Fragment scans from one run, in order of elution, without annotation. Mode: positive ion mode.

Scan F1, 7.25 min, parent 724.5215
over 33%:
720.825, 663.444, 217.178, 175.131, 159.138, 157.122, 117.088, 101.090, 99.077
8 to 33%:
721.836, 721.588, 721.508, 551.337, 515.781, 447.296, 291.210, 261.136, 234.175, 204.161, 166.124, 115.075, 84.056

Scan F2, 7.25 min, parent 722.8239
over 33%:
664.456, 663.459, 607.394, 551.327, 380.250, 291.216, 261.135, 233.172, 217.183, 207.146, 178.128, 175.132, 159.137, 117.088, 103.069, 81.025
8 to 33%:
721.200, 721.166, 720.836, 417.149, 99.078, 87.040

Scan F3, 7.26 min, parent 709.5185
over 33%:
365.138, 175.130, 166.126, 137.104, 117.088, 115.072, 108.084
8 to 33%:
707.589, 621.417, 505.340, 447.289, 389.267, 366.139, 291.216, 273.185, 233.176, 217.176, 195.148, 186.124, 159.135, 157.123, 99.076

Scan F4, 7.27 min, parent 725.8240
over 33%:
725.831
8 to 33%:
724.182, 723.646, 664.466, 663.450, 621.427, 607.380, 505.338, 439.312, 247.829, 233.176, 232.117, 217.182, 213.114, 207.142, 175.133, 159.137, 117.087, 115.074, 101.094, 89.054, 87.077

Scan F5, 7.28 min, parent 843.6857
over 33%:
843.687
8 to 33%:
841.907, 840.299, 244.165, 233.176, 217.173, 204.150, 175.131, 133.081, 117.089, 101.091, 99.077
up to 8%:
840.811, 797.659, 331.226, 292.877, 236.166, 207.147, 159.157, 157.121, 137.105, 108.078

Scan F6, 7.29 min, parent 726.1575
over 33%:
726.168, 175.140, 159.136, 117.087, 101.094
8 to 33%:
724.529, 685.455, 664.468, 663.461, 607.390, 551.333, 409.777, 349.270, 236.167, 217.178, 215.145, 207.150, 196.157, 157.121, 108.083, 99.077, 87.040

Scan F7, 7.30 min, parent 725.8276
over 33%:
725.828, 663.451, 233.171, 175.132, 159.136, 117.089, 101.093
8 to 33%:
724.166, 664.460, 663.414, 607.421, 607.386, 495.273, 291.219, 262.198, 217.181, 177.113, 166.123, 137.105, 99.078, 89.055, 81.027

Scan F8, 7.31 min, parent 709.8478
over 33%:
365.137, 175.132, 166.126, 117.087
8 to 33%:
707.821, 456.322, 366.136, 331.225, 291.216, 244.170, 234.836, 233.176, 217.184, 195.800, 186.121, 159.132, 137.104, 115.075, 108.083, 101.092, 99.077, 81.026

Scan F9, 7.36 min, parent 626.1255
over 33%:
623.032
8 to 33%:
624.035, 622.029
up to 8%:
541.009, 540.009, 247.932, 245.939, 233.174, 117.087, 108.081

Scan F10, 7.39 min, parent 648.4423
over 33%:
337.105
8 to 33%:
648.442, 338.110

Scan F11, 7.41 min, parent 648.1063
over 33%:
648.107, 337.105
8 to 33%:
338.109
up to 8%:
636.814, 358.195, 339.108, 233.171, 186.123, 175.132, 159.134, 117.090

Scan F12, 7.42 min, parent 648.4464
over 33%:
337.104
8 to 33%:
648.439, 338.109
up to 8%:
339.117, 175.129, 117.087

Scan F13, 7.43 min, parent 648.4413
over 33%:
337.106
8 to 33%:
648.434, 338.108
up to 8%:
271.833, 175.131

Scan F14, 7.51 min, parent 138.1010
over 33%:
138.100
up to 8%:
124.086, 122.088, 110.084, 109.065, 97.075

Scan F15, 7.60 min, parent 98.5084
over 33%:
96.005, 87.000
8 to 33%:
97.003, 90.942, 88.001, 77.993

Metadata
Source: Homo sapiens
Acquired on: maXis
Study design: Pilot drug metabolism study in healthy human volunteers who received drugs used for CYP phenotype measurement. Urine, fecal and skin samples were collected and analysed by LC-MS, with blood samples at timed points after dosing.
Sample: clinical group: healthy; material: skin
Title: DrugMetabolism
